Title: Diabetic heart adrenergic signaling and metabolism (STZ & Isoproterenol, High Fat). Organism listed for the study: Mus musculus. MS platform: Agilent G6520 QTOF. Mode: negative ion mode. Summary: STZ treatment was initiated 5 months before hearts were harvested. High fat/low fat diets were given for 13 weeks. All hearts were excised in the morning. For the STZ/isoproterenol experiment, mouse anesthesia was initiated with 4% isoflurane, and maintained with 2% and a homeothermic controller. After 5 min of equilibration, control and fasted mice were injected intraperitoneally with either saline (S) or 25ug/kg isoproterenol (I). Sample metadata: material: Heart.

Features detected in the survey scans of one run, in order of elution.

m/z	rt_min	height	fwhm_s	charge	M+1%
136.934	7.43	1.6e3	16	-	-
286.913	7.43	1.2e3	51	-	-
345.094	7.43	9.5e2	16	-	-
202.056	7.43	7.3e2	33	-	-
257.926	7.45	7.5e2	48	-	-
711.941	7.46	7.5e2	29	-	-
259.924	7.46	7.1e2	6	-	-
187.098	7.46	6.8e2	8	-	-
210.932	7.48	1.2e3	80	-	-
336.900	7.48	7.3e2	60	-	-
272.884	7.50	1.1e3	28	-	-
209.070	7.51	1.1e3	93	-	-
196.905	7.51	8.4e2	96	-	-
329.291	7.51	7.5e2	7	-	-
233.044	7.55	1.8e3	58	-	-
465.136	7.58	1.2e3	7	-	-
984.996	7.58	1.0e3	39	-	-
174.060	7.58	8.7e2	25	-	-
61.990	7.58	8.7e2	11	-	-
265.031	7.58	7.8e2	12	-	-
130.994	7.61	9.0e2	14	-	-
132.869	7.61	7.9e2	41	-	-
129.093	7.63	1.3e3	11	-	-
176.984	7.63	9.0e2	12	-	-
227.201	7.66	7.3e2	9	-	-
711.942	7.68	8.0e2	111	-	-
407.164	7.68	7.2e2	6	-	-
177.041	7.70	1.3e3	13	-	-
198.956	7.70	9.4e2	44	-	-
192.071	7.70	8.6e2	45	-	-
245.044	7.70	7.1e2	7	-	-
519.112	7.70	6.8e2	32	-	-
345.091	7.71	1.2e3	43	-	-
291.102	7.75	8.5e2	11	-	-
261.061	7.75	8.2e2	8	-	-
193.057	7.76	1.3e3	68	-	-
176.899	7.76	1.3e3	25	-	-
173.959	7.78	8.5e2	71	-	-
156.951	7.78	6.9e2	13	-	-
195.815	7.80	7.7e2	5	-	-
